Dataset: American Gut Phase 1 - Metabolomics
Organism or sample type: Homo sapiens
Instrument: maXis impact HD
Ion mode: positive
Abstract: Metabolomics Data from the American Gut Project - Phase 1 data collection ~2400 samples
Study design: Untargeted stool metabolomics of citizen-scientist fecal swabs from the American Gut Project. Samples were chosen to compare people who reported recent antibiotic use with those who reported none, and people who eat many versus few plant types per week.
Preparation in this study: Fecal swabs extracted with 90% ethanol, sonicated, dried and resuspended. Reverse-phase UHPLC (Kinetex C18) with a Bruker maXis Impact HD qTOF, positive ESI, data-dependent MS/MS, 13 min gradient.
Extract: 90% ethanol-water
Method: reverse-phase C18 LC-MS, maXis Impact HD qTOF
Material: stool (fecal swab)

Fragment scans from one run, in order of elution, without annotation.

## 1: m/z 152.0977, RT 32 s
strong (>30%): 89.0581
medium (5-30%): 90.0566 91.0638 107.0700 110.0373 121.0608 133.0838 135.0243 135.0628 138.0808 152.0957
weak (<5%): 100.0232 129.0988 130.0077

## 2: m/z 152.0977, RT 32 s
strong (>30%): 89.0577
medium (5-30%): 90.0618 110.0100 110.0313 122.0382 128.0154 133.0833 134.0845 152.1017
weak (<5%): 129.9895

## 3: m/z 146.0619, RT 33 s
strong (>30%): 87.0252 146.0598
medium (5-30%): 82.0523 84.0812 86.0567 87.0616 97.0276 98.0570 99.0421 102.0369 103.0280 103.0560 111.0450 129.0310 129.1102 130.0814 138.0886

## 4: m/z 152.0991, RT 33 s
strong (>30%): 89.0577
medium (5-30%): 90.0622 91.0164 97.9891 107.0677 110.0050 128.0180 129.9781 133.0863 142.9851 146.0330
weak (<5%): 129.0986 147.0295

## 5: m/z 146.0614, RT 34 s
strong (>30%): 82.0641 146.0612
medium (5-30%): 75.0243 84.0777 87.0235 98.0612 101.0398 114.0507 122.0173 124.0964 128.9475 129.0332 130.0824 136.9504
weak (<5%): 85.0089 86.0569 127.0352

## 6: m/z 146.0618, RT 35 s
strong (>30%): 101.0415 146.0602
medium (5-30%): 83.0474 84.0788 101.0210 105.0665 129.0336 130.0860 132.1362 133.9772 142.0217

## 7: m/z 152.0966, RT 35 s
strong (>30%): 89.0583
medium (5-30%): 90.0585 107.0687 133.0836 137.0145 142.9964 146.0303 152.0983
weak (<5%): 119.0480 130.0164

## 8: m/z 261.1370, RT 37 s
strong (>30%): 86.0938 130.0479 148.0612
medium (5-30%): 84.0785 85.0512 111.0758 113.0562 122.0556 128.0490 130.0860 133.0548 147.1090 155.0723 162.0755 171.1141 180.0510 199.1032 200.1215 224.0580 226.1181 238.9993 242.1237

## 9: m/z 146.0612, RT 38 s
strong (>30%): 146.0602
medium (5-30%): 75.0243 82.0366 82.0527 84.0778 87.0238 90.0526 98.0564 101.0405 109.0594 110.0648 117.9610 129.0046 129.0354 130.0833

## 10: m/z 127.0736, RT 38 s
strong (>30%): 81.0672 127.0740
medium (5-30%): 84.9551 109.0625

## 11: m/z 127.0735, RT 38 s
strong (>30%): 81.0678 127.0735
medium (5-30%): 109.0629
weak (<5%): 81.0270 84.9570 99.0412 113.0832

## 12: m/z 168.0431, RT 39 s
strong (>30%): 89.0576 151.0947
medium (5-30%): 84.9581 125.9896 168.0422
weak (<5%): 135.0986

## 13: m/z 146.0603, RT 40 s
strong (>30%): 146.0607
medium (5-30%): 76.0193 82.0639 87.0250 98.0571 101.0397 103.0635 127.0382 129.0324 130.0913 143.0014
weak (<5%): 100.0744

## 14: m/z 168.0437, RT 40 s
strong (>30%): 151.0943
medium (5-30%): 84.9567 89.0591 124.0366 136.0705 139.0644 147.0407 152.0914 168.0450

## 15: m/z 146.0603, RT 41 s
strong (>30%): 101.0387 146.0616
medium (5-30%): 76.0271 81.0685 82.0651 84.0792 87.0234 98.0567 101.0080 119.9474 129.0340 129.1073 130.0847 133.9935
weak (<5%): 82.0103 128.0650

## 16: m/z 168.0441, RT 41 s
strong (>30%): 151.0943
medium (5-30%): 84.9575 89.0570 120.9839 125.0853 125.9808 127.0412 139.9814 143.9959 144.9566 149.0088 162.9990 163.0272 164.9810 168.0439

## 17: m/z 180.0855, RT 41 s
strong (>30%): 180.0883
medium (5-30%): 82.0415 84.9570 111.9661 122.0850 124.0802 134.0194 139.0338 156.1093 157.9780 161.0317 162.0546
weak (<5%): 81.0679

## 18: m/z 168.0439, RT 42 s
strong (>30%): 89.0577 151.0970 168.0453
medium (5-30%): 84.9587 104.0449 107.0684 123.0791 133.0858 141.0366 143.9906 144.9550 151.0450 152.0199 152.0993 156.0344 162.0021
weak (<5%): 102.9662

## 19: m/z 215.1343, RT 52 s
strong (>30%): 116.0693 215.1381
medium (5-30%): 117.0736 123.0591 124.0861 129.1016 138.9988 141.0014 148.0415 150.0533

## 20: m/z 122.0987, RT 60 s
strong (>30%): 104.0542 120.0791

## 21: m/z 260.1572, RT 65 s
strong (>30%): 86.0938 197.1249 242.1502 243.1333
medium (5-30%): 83.0571 84.0438 102.0559 109.0611 126.0211 129.0679 130.0844 132.0995 151.0129 157.1329 170.1282 181.0811 197.0949 198.1293 213.1007 231.0437 244.0290 244.1373

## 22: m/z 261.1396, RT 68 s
strong (>30%): 197.1282 242.1507 243.1330
medium (5-30%): 84.0435 86.0937 109.0767 129.0638 132.1015 136.0683 153.0765 165.0532 171.0309 184.8131 198.1304 208.0406 219.0003 225.1223 237.9861 239.0566 242.1087 244.1346 251.1091

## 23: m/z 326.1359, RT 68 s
strong (>30%): 310.1247
medium (5-30%): 84.0786 120.0822 124.0389 130.0697 132.0788 136.0635 161.0612 166.0862 168.0890 173.1063 177.1139 178.0865 180.0370 205.1011 216.1013 244.0282 257.9947 264.1263 282.1420 283.1368 292.1252

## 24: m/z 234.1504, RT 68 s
strong (>30%): 86.0965 110.0576 126.1280 132.0997 169.1326 179.0070 187.1480 188.1450 189.1388 215.0815 215.1416 217.0709 219.0181 224.0659 234.1517
medium (5-30%): 75.0539 150.9684 208.0550

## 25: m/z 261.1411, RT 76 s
strong (>30%): 197.1279 243.1314
medium (5-30%): 86.0943 96.0779 102.0531 129.0622 132.0990 198.1305 215.0497 225.1205 242.1471 244.1315
weak (<5%): 172.0814 197.0846 239.9044

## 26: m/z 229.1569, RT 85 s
strong (>30%): 88.0352 100.0737 131.0866 138.1008 142.0801 163.0504 168.0412 173.0785 181.9527 196.0708 215.0177

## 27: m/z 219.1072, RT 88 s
strong (>30%): 84.0811 90.0539 217.1025
medium (5-30%): 84.9554 101.0967 105.0585 130.0570 150.8354 176.0372 177.0213 182.0108 184.1015 188.0963 191.0518 201.0384 201.0958 201.9658 202.1058 219.1111

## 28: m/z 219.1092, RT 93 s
strong (>30%): 132.1017 217.0967
medium (5-30%): 84.0793 85.0646 109.0926 112.1112 112.9941 114.0554 120.0796 155.0755 161.0117 178.0159 184.0983 197.1371

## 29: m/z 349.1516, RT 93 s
strong (>30%): 201.1222 303.1439 331.1407 349.1509
medium (5-30%): 104.0142 120.0804 153.0671 156.1002 161.0583 165.0653 166.0668 170.1165 186.1116 197.0980 200.1372 227.1343 229.1236 230.1306 262.0412 315.1573 330.1642 332.1345

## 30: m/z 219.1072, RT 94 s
strong (>30%): 217.1034
medium (5-30%): 86.0959 116.0309 124.0708 150.0096 160.0962 169.0318 172.0428 184.0971 188.0430 202.1010 204.1305
